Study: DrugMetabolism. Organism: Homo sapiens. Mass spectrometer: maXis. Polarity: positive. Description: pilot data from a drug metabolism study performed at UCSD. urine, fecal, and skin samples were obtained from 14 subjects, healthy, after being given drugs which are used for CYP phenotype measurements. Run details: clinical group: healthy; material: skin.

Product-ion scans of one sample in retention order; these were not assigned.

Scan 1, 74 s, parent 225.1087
|mz|Height|
|---|---|
|225.1091|100|
|207.1453|8|
|83.0158|8|
|202.9821|7|
|167.0681|7|
|163.0222|7|
|127.1073|6|
|185.0162|6|
|220.9845|5|

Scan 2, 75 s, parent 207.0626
|mz|Height|
|---|---|
|207.0616|100|
|162.0877|12|
|114.0498|10|
|141.0134|9|
|178.0514|8|
|179.0585|7|
|205.1841|7|
|161.0006|7|
|100.9383|6|

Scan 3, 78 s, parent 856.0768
|mz|Height|
|---|---|
|235.0572|100|
|644.0095|70|
|233.0747|30|
|236.0605|22|
|725.0524|10|
|234.0792|8|
|337.1101|8|
|524.9565|8|
|446.0758|7|
|160.9943|7|
|622.0408|7|
|845.2516|7|
|620.0489|7|
|677.1151|7|
|525.9720|6|
|478.1124|6|
|237.0583|5|
|296.1198|5|
|470.3411|5|
|791.9938|5|
|433.0903|5|
|457.1108|5|

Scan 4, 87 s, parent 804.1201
|mz|Height|
|---|---|
|183.0977|100|
|184.1011|16|
|644.0040|13|
|651.9517|6|
|419.0424|5|
|436.1118|4|
|623.0638|4|
|593.5493|4|
|712.8095|4|
|224.1233|3|
|332.3146|3|
|337.1014|3|
|479.1703|3|
|566.4345|3|
|590.1301|3|
|370.9857|3|
|541.9362|3|
|643.9515|3|
|430.8514|3|
|498.9723|3|
|624.9665|3|
|711.3453|3|

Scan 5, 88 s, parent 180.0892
|mz|Height|
|---|---|
|171.0842|100|
|180.0878|61|
|143.1032|12|
|115.0342|9|
|153.0791|8|
|162.0732|8|
|144.0678|7|
|177.0073|6|
|151.0677|5|
|139.0488|5|
|111.0066|5|
|161.0537|5|
|115.1081|4|
|170.9404|4|
|139.9621|4|
|97.0909|4|
|157.9806|4|

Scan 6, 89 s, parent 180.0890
|mz|Height|
|---|---|
|171.0831|100|
|180.0884|86|
|143.1039|9|
|162.0789|8|
|125.0992|5|
|161.0607|4|
|109.0433|4|
|127.0467|4|
|168.0485|4|
|108.0801|3|
|137.0268|3|
|163.0195|3|
|175.9827|3|
|165.0885|2|

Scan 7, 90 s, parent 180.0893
|mz|Height|
|---|---|
|171.0845|100|
|180.0883|51|
|162.0771|15|
|143.1033|13|
|125.0899|8|
|135.0567|5|
|151.0653|5|
|173.0802|3|
|159.0801|3|
|168.0796|3|
|129.0182|3|
|127.0520|3|
|176.0305|3|
|107.0807|3|
|109.0880|2|
|168.0440|2|

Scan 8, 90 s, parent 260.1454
|mz|Height|
|---|---|
|180.0897|100|
|171.0818|72|
|143.1046|22|
|125.0919|14|
|244.1201|11|
|217.0690|10|
|107.0801|10|
|203.0384|8|
|162.0747|7|
|132.0975|7|
|188.0940|7|
|242.0240|7|
|245.9538|6|
|198.1185|6|
|199.0713|6|
|203.0995|6|
|207.0886|5|
|180.0010|5|
|201.0719|5|
|218.0076|5|
|187.0961|5|
|242.8904|5|

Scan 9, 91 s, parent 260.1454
|mz|Height|
|---|---|
|180.0899|100|
|171.0854|32|
|143.1045|16|
|172.0848|14|
|217.0698|10|
|180.0610|8|
|231.0786|8|
|244.1234|7|
|129.0126|7|
|176.9902|7|
|186.0004|7|
|218.0781|6|
|212.9544|5|
|235.0847|5|
|118.9434|5|
|139.9583|5|
|233.1032|5|
|181.0873|4|
|171.1760|4|
|243.0235|3|
|187.9889|3|
|107.0854|3|

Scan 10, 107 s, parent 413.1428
|mz|Height|
|---|---|
|413.1432|100|
|251.0957|10|
|223.0953|9|
|250.0801|8|
|219.0528|7|
|379.0833|7|
|149.0533|6|
|257.0657|6|
|338.9561|6|
|411.1327|6|
|247.0786|5|
|268.1370|5|
|382.1139|5|
|268.0878|4|
|342.2368|4|
|253.0905|4|
|293.9775|4|

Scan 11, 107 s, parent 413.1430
|mz|Height|
|---|---|
|413.1440|100|
|334.0954|12|
|165.0091|5|
|347.0517|4|
|344.0646|4|
|268.9458|4|
|135.0593|4|
|261.1068|4|
|400.9441|4|
|411.1298|4|
|273.0688|3|
|371.0894|3|
|250.0660|3|
|253.1032|3|
|339.4184|3|
|397.1502|3|

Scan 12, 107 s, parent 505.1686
|mz|Height|
|---|---|
|505.1696|100|
|337.1053|10|
|503.1107|6|
|433.0590|5|
|253.0894|5|
|349.1114|5|
|267.0875|4|
|347.0322|4|
|142.9284|4|
|358.9478|4|
|323.0700|4|
|337.1401|3|
|453.0527|3|
|267.0403|3|
|348.9759|3|
|339.0132|3|
|343.1133|3|
|383.1025|3|
|186.0427|3|
|198.9067|3|
|384.0967|3|
|283.2530|2|

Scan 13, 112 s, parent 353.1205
|mz|Height|
|---|---|
|353.1192|100|
|351.2074|11|
|195.0661|8|
|128.0430|7|
|284.1564|7|
|288.0875|7|
|175.9982|7|
|181.0772|7|
|305.1067|6|
|308.1205|6|
|255.0878|6|
|307.1169|6|
|261.0659|6|
|233.0686|5|
|246.1071|5|
|270.0601|5|
|336.1494|5|
|259.1006|5|
|261.0424|5|
|313.0619|5|
|268.1314|4|
|287.1202|4|

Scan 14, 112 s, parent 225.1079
|mz|Height|
|---|---|
|225.1077|100|
|203.0576|49|
|136.9265|8|
|221.0023|8|
|87.0736|7|
|111.9777|7|
|172.9514|7|
|192.0593|7|
|123.0785|7|
|166.1201|7|
|105.0244|6|
|128.0751|5|
|115.0028|5|
|183.9174|5|

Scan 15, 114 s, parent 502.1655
|mz|Height|
|---|---|
|137.0591|100|
|285.1154|19|
|175.0301|19|
|303.1253|18|
|271.1283|17|
|138.0619|16|
|313.1399|15|
|343.1101|14|
|191.0456|13|
|359.0782|11|
|459.0958|11|
|261.1144|11|
|285.0043|11|
|349.0606|11|
|256.9873|10|
|288.0592|10|
|419.1340|10|
|502.1671|10|
|143.9743|9|
|321.0225|9|
|297.0721|9|
|337.0907|8|

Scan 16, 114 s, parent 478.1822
|mz|Height|
|---|---|
|176.1014|100|
|159.0749|36|
|237.0708|17|
|303.0835|15|
|304.0925|13|
|270.0787|11|
|233.0764|10|
|124.0495|10|
|391.1075|10|
|173.0960|10|
|158.0920|9|
|269.1215|9|
|306.9486|9|
|475.2089|9|
|177.1031|9|
|345.1379|9|
|401.1472|8|
|405.1118|8|
|337.8719|8|
|476.1638|8|
|298.0753|7|
|365.1366|7|

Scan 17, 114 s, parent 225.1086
|mz|Height|
|---|---|
|225.1072|100|
|145.0466|11|
|217.0738|9|
|161.9671|7|
|170.0297|6|
|172.9553|6|

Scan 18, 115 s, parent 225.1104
|mz|Height|
|---|---|
|225.1085|100|
|139.0477|15|
|139.0678|9|
|127.1036|8|
|180.0770|8|
|207.0983|7|
|209.0820|7|
|165.0316|7|
|215.0691|7|
|95.0441|7|
|105.0280|6|
|218.9511|6|
|180.0391|6|
|159.9659|6|
|179.0011|6|
|163.1089|5|
|209.0431|5|
|165.0543|5|
|113.0562|5|
|195.0231|5|
|208.0609|5|
|137.1280|4|

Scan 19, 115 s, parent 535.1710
|mz|Height|
|---|---|
|535.1768|100|
|337.1061|94|
|375.0728|14|
|365.1373|10|
|198.0905|10|
|338.0944|9|
|225.1099|8|
|475.6840|8|
|393.1348|8|
|243.0841|7|
|297.1013|7|
|491.1842|7|
|321.1123|7|
|488.0834|7|
|267.0656|7|
|354.0748|6|
|479.5404|6|
|480.2446|6|
|487.5546|6|
|418.6571|6|
|481.0820|6|
|486.9620|6|

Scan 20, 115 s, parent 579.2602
|mz|Height|
|---|---|
|337.1057|100|
|338.1065|24|
|365.1356|15|
|267.1243|6|
|452.1085|6|
|366.1263|6|
|265.1017|6|
|576.1987|5|
|439.0385|5|
|349.1295|5|
|479.9841|5|
|339.1383|5|
|221.9934|4|
|116.0687|4|
|337.0000|4|
|233.0723|4|
|447.5171|4|
|479.3836|4|
|556.0812|4|
|137.0553|4|
|422.0835|4|
|488.0882|4|

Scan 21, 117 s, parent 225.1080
|mz|Height|
|---|---|
|225.1082|100|
|181.0905|10|
|206.1342|9|
|109.0962|8|
|187.0258|7|
|188.0656|7|
|151.1137|7|
|166.0627|7|
|207.0964|7|
|105.0616|6|
|205.0025|6|
|162.9855|6|
|135.1039|6|
|146.9619|6|
|193.0530|5|
|171.9752|5|

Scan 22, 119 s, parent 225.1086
|mz|Height|
|---|---|
|225.1097|100|
|105.0299|11|
|201.9719|7|
|149.0302|5|
|167.0710|5|
|115.0523|5|
|185.0417|5|
|161.0921|4|
|223.0948|3|

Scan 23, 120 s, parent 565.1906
|mz|Height|
|---|---|
|565.1877|100|
|403.1380|41|
|337.1062|35|
|365.1379|22|
|493.0952|10|
|252.1151|9|
|327.1574|9|
|333.1161|9|
|319.1375|8|
|443.1289|8|
|257.1058|8|
|139.0707|8|
|257.0355|8|
|447.1046|8|
|183.0693|8|
|303.0469|8|
|249.1119|7|
|291.1086|7|
|439.6854|7|
|429.5134|7|
|365.0471|7|
|352.8868|7|

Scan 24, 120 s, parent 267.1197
|mz|Height|
|---|---|
|267.1181|100|
|199.0392|10|
|167.0752|9|
|219.0436|8|
|138.9906|8|
|209.0159|8|
|189.0916|8|
|195.1350|8|
|222.9393|8|
|249.1869|8|
|223.0692|7|
|197.0146|6|
|214.9152|6|
|239.1234|6|
|207.1241|6|
|106.0304|5|

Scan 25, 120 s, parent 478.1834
|mz|Height|
|---|---|
|159.0729|100|
|176.1008|76|
|303.0875|22|
|177.1043|8|
|303.1255|8|
|475.1209|7|
|478.1886|7|
|205.0897|6|
|300.1445|6|
|249.0461|6|
|291.0935|6|
|476.1737|6|
|362.1304|6|
|284.1566|5|
|343.0987|5|
|372.0299|5|
|463.2450|5|
|199.0710|5|
|191.0491|5|
|310.0927|5|
|126.0763|4|
|225.1035|4|

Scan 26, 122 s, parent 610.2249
|mz|Height|
|---|---|
|303.0837|100|
|176.1011|69|
|337.1070|44|
|304.0963|39|
|177.1028|22|
|610.2230|15|
|267.1217|13|
|436.1312|12|
|113.0669|11|
|479.1007|10|
|479.1421|10|
|281.1179|9|
|305.0580|9|
|469.0557|9|
|322.0537|9|
|385.0520|9|
|442.1232|8|
|303.3287|8|
|335.0168|8|
|532.6249|8|
|295.1041|7|
|435.1344|7|

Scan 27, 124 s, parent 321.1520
|mz|Height|
|---|---|
|321.1527|100|
|303.1429|44|
|304.1512|9|
|174.0985|7|
|273.0736|7|
|169.0517|6|
|98.9734|6|
|285.0673|6|
|233.0652|5|
|319.1302|5|
|199.0978|5|
|119.0839|5|
|208.9401|4|
|127.0368|4|
|251.0931|4|
|276.1187|4|
|280.0443|4|
|139.0456|4|
|210.0526|4|
|231.0340|4|
|145.0451|3|
|259.0651|3|

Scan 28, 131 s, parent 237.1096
|mz|Height|
|---|---|
|237.1089|100|
|207.0665|11|
|213.0223|9|
|179.0659|8|
|212.9740|8|
|126.0695|7|
|165.0466|7|
|196.0335|6|
|177.0858|6|
|83.0387|6|
|162.9862|6|
|105.0274|5|
|219.0280|5|
|143.0959|5|
|191.1059|5|
|218.0972|4|
|218.1178|4|
|170.0470|4|
|202.0085|4|
|208.0992|4|
|209.0713|4|
|163.0560|3|

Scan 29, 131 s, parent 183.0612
|mz|Height|
|---|---|
|165.0894|100|
|183.0602|47|
|123.0797|27|
|159.9642|25|
|90.9445|23|
|137.0963|23|
|166.0854|22|
|105.0715|20|
|155.1100|18|
|96.0550|17|
|177.9793|17|
|147.0888|16|
|160.0405|16|
|120.0852|15|
|102.9414|14|
|124.0358|12|
|95.0424|12|
|161.0439|12|
|123.0435|12|
|97.9528|11|
|95.0827|10|
|141.9579|10|

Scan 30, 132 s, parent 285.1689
|mz|Height|
|---|---|
|285.1669|100|
|283.1538|18|
|221.0792|13|
|268.1705|12|
|235.0511|11|
|124.9951|10|
|153.0896|10|
|161.0581|10|
|217.0378|8|
|253.0791|8|
|229.0357|8|
|267.0522|8|
|267.1545|8|
|89.0547|8|
|182.0860|8|
|163.1006|7|
|171.0290|7|
|187.1113|7|
|197.1186|7|
|259.0625|7|
|266.0916|7|
|159.0410|7|

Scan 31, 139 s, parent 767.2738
|mz|Height|
|---|---|
|767.2720|100|
|536.1830|9|
|249.1322|7|
|285.0406|7|
|360.7173|7|
|530.1993|7|
|319.1988|7|
|290.1700|6|
|557.2816|6|
|583.1547|6|
|399.0649|6|
|272.0634|6|
|303.0832|6|
|307.0046|6|
|376.9885|6|
|667.2208|6|
|670.6376|6|
|299.0763|5|
|586.2357|5|
|203.0354|5|
|301.0680|5|
|424.1227|5|

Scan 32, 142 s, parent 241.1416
|mz|Height|
|---|---|
|241.1411|100|
|223.1069|29|
|126.0530|23|
|180.1074|12|
|105.0275|10|
|95.0447|9|
|197.1256|9|
|113.0620|8|
|145.0335|7|
|164.0779|6|
|125.0892|6|
|195.1407|6|
|207.1314|6|
|215.0721|6|
|206.0958|6|
|132.0950|6|
|181.1071|5|
|195.0742|5|
|221.0288|5|
|224.1105|5|
|152.0750|5|
|163.0677|5|

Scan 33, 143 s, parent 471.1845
|mz|Height|
|---|---|
|471.1832|100|
|251.1244|13|
|234.0838|4|
|235.0958|3|
|469.1761|3|
|201.0313|3|
|193.0473|2|
|469.1169|2|
|259.0779|2|
|469.2525|2|
|323.1205|2|
|239.1271|2|
|209.0825|2|
|261.0629|2|
|267.1212|1|
|441.1603|1|
|149.0623|1|
|316.9730|1|
|365.1483|1|
|253.0845|1|
|182.1019|1|
|332.0462|1|

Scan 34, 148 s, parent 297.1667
|mz|Height|
|---|---|
|297.1681|100|
|137.0586|5|
|233.0798|4|
|237.0307|4|
|181.0465|3|
|225.1167|3|
|225.0926|3|
|284.0969|3|
|199.1203|3|
|267.0866|3|
|182.0515|3|
|188.0744|3|
|194.0706|3|
|277.1069|3|
|201.0551|3|
|165.1258|3|
|223.0840|3|
|235.0947|2|
|261.1860|2|
|245.1184|2|
|217.1078|2|
|279.1763|2|

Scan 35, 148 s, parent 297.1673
|mz|Height|
|---|---|
|297.1673|100|
|125.0921|5|
|247.0881|4|
|109.0949|4|
|193.1382|4|
|195.0468|4|
|237.1655|3|
|279.1653|3|
|157.0612|3|
|240.1134|3|
|264.0655|3|
|244.0687|3|
|225.0714|3|
|127.1105|3|
|226.1040|3|
|295.1518|3|
|97.0236|3|
|242.0591|3|
|295.1070|3|
|166.0918|3|
|178.0073|3|
|228.8730|3|

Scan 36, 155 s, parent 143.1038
|mz|Height|
|---|---|
|125.0929|100|
|97.0958|88|
|83.0804|53|
|143.1043|39|
|107.0846|9|
|115.0715|7|
|126.0969|7|
|98.0522|7|
|85.0558|6|
|83.0376|5|

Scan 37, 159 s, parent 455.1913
|mz|Height|
|---|---|
|127.0347|100|
|453.2453|54|
|145.0458|28|
|107.0459|20|
|253.0748|20|
|227.0948|18|
|453.2025|17|
|181.0501|16|
|149.0942|15|
|209.0773|15|
|226.1248|15|
|85.0259|13|
|211.1324|13|
|193.0838|12|
|103.0371|11|
|289.0941|11|
|249.1219|11|
|353.1599|11|
|173.0616|10|
|453.1465|10|
|143.0823|10|
|221.0798|9|

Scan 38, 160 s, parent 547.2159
|mz|Height|
|---|---|
|547.2145|100|
|337.1062|16|
|545.2002|7|
|307.1548|7|
|265.1031|5|
|143.1039|5|
|261.1797|3|
|308.1538|3|
|323.1580|3|
|544.2177|3|
|291.1142|3|
|321.1364|3|
|245.0871|3|
|137.0553|3|
|324.1523|3|
|338.1145|3|
|544.1691|3|
|289.1107|3|
|416.1093|2|
|219.0986|2|
|369.1328|2|
|397.7127|2|

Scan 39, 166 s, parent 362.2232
|mz|Height|
|---|---|
|133.0847|100|
|177.1117|91|
|163.0727|52|
|89.0567|42|
|137.0584|33|
|80.0505|33|
|167.0656|30|
|124.0815|29|
|155.0901|29|
|347.1803|28|
|305.1272|27|
|102.0603|26|
|354.1689|23|
|231.0753|22|
|330.1382|22|
|181.0475|21|
|316.1660|21|
|159.0834|20|
|296.0875|18|
|245.1087|17|
|255.0903|16|
|285.0694|16|

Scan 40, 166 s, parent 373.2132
|mz|Height|
|---|---|
|191.1389|100|
|133.0996|77|
|137.0921|67|
|211.1696|55|
|209.1548|38|
|135.1152|25|
|134.1006|21|
|192.1323|18|
|89.0510|14|
|149.1287|13|
|165.0513|11|
|131.0671|10|
|155.1036|10|
|149.0554|10|
|254.1301|10|
|173.1277|10|
|297.0853|10|
|123.0049|9|
|135.0779|9|
|232.1293|9|
|298.9943|9|
|318.1385|9|

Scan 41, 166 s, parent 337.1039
|mz|Height|
|---|---|
|337.1049|100|
|335.1363|3|
|335.1840|3|
|289.1224|2|
|307.0626|2|
|137.0909|1|
|282.9854|1|
|108.0848|1|
|304.1310|1|
|167.0759|1|
|178.0917|1|
|216.0751|1|
|80.0188|1|
|253.0766|1|
|255.1268|1|
|317.2033|1|
|194.9890|1|
|224.0999|1|
|125.0859|1|
|161.1376|1|
|195.0686|1|
|249.1410|1|

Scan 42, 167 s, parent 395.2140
|mz|Height|
|---|---|
|393.1888|100|
|211.0877|29|
|144.0734|24|
|166.0910|20|
|377.1918|18|
|133.0759|17|
|263.0802|15|
|209.1153|15|
|188.1008|12|
|233.0770|11|
|363.1512|9|
|216.1014|9|
|177.1078|9|
|267.1168|8|
|89.0561|8|
|185.1200|8|
|197.0715|8|
|307.1471|7|
|123.0807|7|
|164.1015|7|
|135.0773|7|
|212.0979|7|

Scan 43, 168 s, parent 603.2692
|mz|Height|
|---|---|
|415.1638|100|
|416.1685|23|
|263.0808|12|
|245.0690|9|
|227.0590|7|
|417.1713|6|
|433.1772|4|
|307.1458|2|
|246.0711|2|
|264.0834|2|
|434.1834|2|
|181.0411|1|
|337.1083|1|
|415.0890|1|
|282.0963|1|
|323.1433|1|
|365.1427|1|
|305.1382|1|

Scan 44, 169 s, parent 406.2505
|mz|Height|
|---|---|
|89.0545|100|
|133.0817|93|
|177.1105|87|
|257.0490|46|
|235.1246|26|
|159.0933|24|
|179.0667|23|
|181.0459|23|
|123.0368|21|
|142.0877|20|
|155.0998|20|
|160.9489|20|
|207.0677|19|
|80.0533|19|
|219.1381|18|
|347.1535|18|
|195.1354|18|
|138.0993|17|
|199.1202|17|
|299.7832|17|
|371.1918|17|
|87.0414|16|

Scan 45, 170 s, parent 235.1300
|mz|Height|
|---|---|
|235.1319|100|
|137.0454|12|
|121.1111|11|
|167.0761|11|
|173.0658|11|
|217.0888|11|
|160.0544|10|
|200.9889|9|
|222.0809|8|
|101.0601|8|
|195.0620|8|
|203.0821|8|
|168.0728|7|
|219.1058|7|
|202.1258|7|
|219.1558|7|
|177.0031|6|
|185.0077|6|
|204.0975|6|
|233.0609|6|
|138.9987|5|
|145.0980|5|

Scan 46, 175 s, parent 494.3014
|mz|Height|
|---|---|
|89.0548|100|
|133.0829|90|
|177.1114|89|
|155.0973|76|
|151.0397|49|
|233.0765|47|
|491.2631|45|
|281.1367|40|
|221.1360|35|
|283.1510|34|
|124.0762|29|
|313.0930|27|
|234.0787|26|
|492.2644|25|
|117.0887|24|
|178.1129|24|
|185.0808|24|
|131.0686|22|
|127.0719|22|
|199.1252|21|
|219.1226|18|
|491.7661|18|

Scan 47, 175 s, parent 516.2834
|mz|Height|
|---|---|
|516.2833|100|
|233.0811|16|
|513.2747|15|
|307.1483|11|
|209.1550|8|
|133.0849|7|
|191.1402|7|
|513.7751|6|
|127.0399|6|
|505.7983|6|
|177.1141|5|
|505.2906|5|
|305.1390|5|
|89.0545|5|
|145.0494|4|
|211.1676|4|
|307.1150|4|
|298.1634|3|
|511.3683|3|
|270.1074|3|
|309.1864|3|
|308.1482|3|

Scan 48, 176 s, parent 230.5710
|mz|Height|
|---|---|
|105.0288|100|
|215.0206|47|
|197.0108|35|
|178.9990|27|
|149.0563|23|
|163.0248|20|
|181.0350|17|
|207.0534|16|
|160.9896|13|
|225.0634|13|
|145.0139|8|
|150.0594|7|
|106.0326|7|
|198.0137|3|
|216.0311|3|
|208.0576|3|
|180.0013|3|
|151.0628|3|
|223.0273|3|
|147.9796|2|
|212.0962|2|
|211.1340|2|

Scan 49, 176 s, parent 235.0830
|mz|Height|
|---|---|
|233.0768|100|
|235.0846|84|
|105.0282|13|
|149.0553|7|
|232.0795|5|

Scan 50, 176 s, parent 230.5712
|mz|Height|
|---|---|
|105.0288|100|
|197.0113|47|
|149.0574|35|
|215.0218|33|
|178.9999|27|
|163.0256|27|
|207.0493|18|
|225.0635|16|
|181.0365|15|
|106.0336|14|
|150.0601|13|
|160.9898|11|
|145.0140|7|
|198.0135|5|
|167.1053|5|
|216.0245|4|
|217.0261|4|
|195.1063|3|
|151.0637|3|
|118.9999|3|
|196.9839|3|
|208.0587|3|

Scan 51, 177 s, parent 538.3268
|mz|Height|
|---|---|
|133.0814|100|
|89.0543|94|
|177.1114|92|
|230.0691|37|
|477.2404|37|
|333.1633|32|
|155.0961|31|
|265.1390|31|
|330.1058|30|
|221.1410|27|
|233.0773|26|
|519.3179|26|
|199.1215|24|
|430.1310|23|
|535.2921|23|
|87.0377|23|
|327.1723|22|
|333.1332|21|
|257.1464|20|
|283.0388|20|
|245.1280|20|
|313.0970|19|

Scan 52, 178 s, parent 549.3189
|mz|Height|
|---|---|
|337.1048|100|
|338.1086|20|
|233.0763|14|
|188.1034|6|
|133.0832|5|
|177.1120|4|
|210.1157|4|
|89.0538|3|
|234.0757|3|
|144.0716|2|
|547.2090|2|
|166.0861|2|
|339.1106|2|
|337.0346|2|
|221.0818|2|
|547.2864|2|
|281.1751|2|
|293.1023|2|
|336.1460|1|
|283.0292|1|
|254.1455|1|
|323.1404|1|

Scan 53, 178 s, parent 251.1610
|mz|Height|
|---|---|
|251.1612|100|
|247.0796|3|
|135.0315|3|
|233.0983|3|
|186.1411|2|
|144.0215|2|
|232.0792|2|
|171.1041|2|
|193.1111|2|
|193.0373|2|
|225.0593|2|
|127.0717|2|
|136.0721|2|
|137.0551|2|
|188.1116|2|
|231.1368|2|
|93.0652|2|
|145.1200|2|
|174.0996|2|
|211.1475|2|
|219.1108|2|
|175.1467|2|

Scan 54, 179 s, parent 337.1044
|mz|Height|
|---|---|
|337.1059|100|
|335.1835|31|
|221.0785|2|
|335.1447|2|
|181.0461|2|
|123.0802|2|
|313.0722|2|
|256.0982|2|
|223.0821|2|
|228.0772|1|
|222.0986|1|
|263.0808|1|
|291.1548|1|
|131.0845|1|
|159.0713|1|
|187.0557|1|
|191.0715|1|
|171.0715|1|
|231.1331|1|
|195.0530|1|
|212.1718|1|
|279.1012|1|

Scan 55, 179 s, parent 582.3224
|mz|Height|
|---|---|
|582.3236|100|
|177.1116|38|
|133.0835|37|
|579.3138|30|
|337.1050|23|
|199.1261|17|
|89.0535|16|
|146.0897|15|
|579.2628|13|
|421.1489|10|
|580.3350|10|
|221.1315|9|
|102.0582|8|
|351.2001|8|
|80.0461|8|
|579.8190|7|
|87.0384|7|
|305.1393|7|
|369.1556|7|
|580.2209|7|
|249.1115|6|
|371.1992|6|

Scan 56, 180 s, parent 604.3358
|mz|Height|
|---|---|
|604.3392|100|
|601.8434|11|
|602.3713|9|
|281.1763|7|
|601.3228|6|
|337.1013|6|
|365.1480|6|
|335.1785|5|
|593.3430|5|
|232.1294|5|
|602.3085|5|
|452.1112|4|
|351.2067|4|
|166.0905|4|
|602.2200|4|
|349.1940|4|
|369.2066|4|
|89.0520|4|
|350.1672|4|
|593.8445|4|
|421.2238|4|
|107.0807|3|

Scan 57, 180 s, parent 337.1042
|mz|Height|
|---|---|
|337.1055|100|
|335.1816|33|
|335.1509|6|
|215.1151|2|
|296.2816|1|
|109.0923|1|
|110.9770|1|
|271.1085|1|
|280.0642|1|
|305.0800|1|
|180.0715|1|
|156.0616|1|
|230.1653|1|
|322.1705|1|
|123.0780|1|
|191.1019|1|
|313.0281|1|
|191.0599|1|
|194.0560|1|
|105.0295|1|
|195.1565|1|
|240.1338|1|

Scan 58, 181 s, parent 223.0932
|mz|Height|
|---|---|
|223.0931|100|
|214.9887|20|
|205.0826|16|
|120.0761|16|
|144.0653|15|
|169.9526|14|
|207.1341|14|
|160.0545|14|
|163.1142|13|
|217.0787|13|
|135.0786|13|
|149.0949|12|
|181.0440|12|
|177.0876|11|
|205.1859|11|
|177.1295|10|
|181.1302|10|
|177.9803|9|
|191.0022|9|

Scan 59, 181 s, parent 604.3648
|mz|Height|
|---|---|
|133.0840|100|
|337.1049|34|
|335.1866|29|
|289.1383|26|
|295.1571|20|
|177.1076|19|
|277.1058|19|
|221.1417|17|
|303.1215|14|
|351.2146|14|
|601.8560|14|
|247.1319|14|
|289.1036|14|
|312.1442|14|
|449.1569|14|
|337.1674|14|
|416.1336|14|
|351.1793|13|
|263.1726|12|
|368.2213|12|
|277.1686|12|
|365.2310|12|

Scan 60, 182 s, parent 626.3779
|mz|Height|
|---|---|
|623.0338|100|
|624.0312|32|
|622.0215|6|
|133.0828|6|
|89.0552|5|
|541.0048|5|
|177.1159|3|
|623.3024|3|
|624.3582|3|
|339.1149|2|
|415.9661|2|
|199.1197|2|
|184.0747|2|
|456.9906|2|
|623.3362|2|
|367.2079|2|
|415.1407|2|
|337.1082|2|
|621.9113|2|
|623.1074|2|
|155.0968|2|
|375.1811|2|

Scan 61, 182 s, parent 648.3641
|mz|Height|
|---|---|
|337.1057|100|
|648.3611|93|
|305.1338|19|
|335.1802|11|
|338.1074|9|
|365.1365|9|
|645.8763|7|
|435.2306|7|
|149.0554|6|
|175.1008|6|
|585.4604|6|
|309.7000|5|
|185.1284|5|
|444.1876|5|
|333.1615|5|
|448.6746|5|
|309.1592|5|
|367.2425|5|
|637.3829|5|
|307.1872|4|
|363.1974|4|
|646.2568|4|

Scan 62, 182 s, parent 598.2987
|mz|Height|
|---|---|
|184.0713|100|
|598.2990|93|
|595.3471|11|
|596.3463|10|
|337.1062|8|
|185.0772|7|
|415.2279|4|
|337.2058|3|
|353.1951|3|
|195.0666|3|
|596.2672|3|
|411.1743|3|
|191.0695|3|
|365.1315|3|
|268.1526|3|
|137.0566|2|
|325.2012|2|
|439.1690|2|
|197.0814|2|
|289.1310|2|
|386.1728|2|
|151.0379|2|

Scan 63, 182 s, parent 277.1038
|mz|Height|
|---|---|
|277.1067|100|
|272.0572|6|
|149.0486|6|
|193.0775|6|
|219.1230|5|
|109.0609|5|
|231.1305|5|
|243.1248|5|
|127.1142|4|
|201.0769|4|
|197.0829|4|
|231.9341|4|
|121.0460|4|
|167.0788|4|
|232.1674|4|
|137.1292|3|
|256.0983|3|
|160.9879|3|
|184.0809|3|
|259.0862|3|
|261.2079|3|
|120.0887|3|
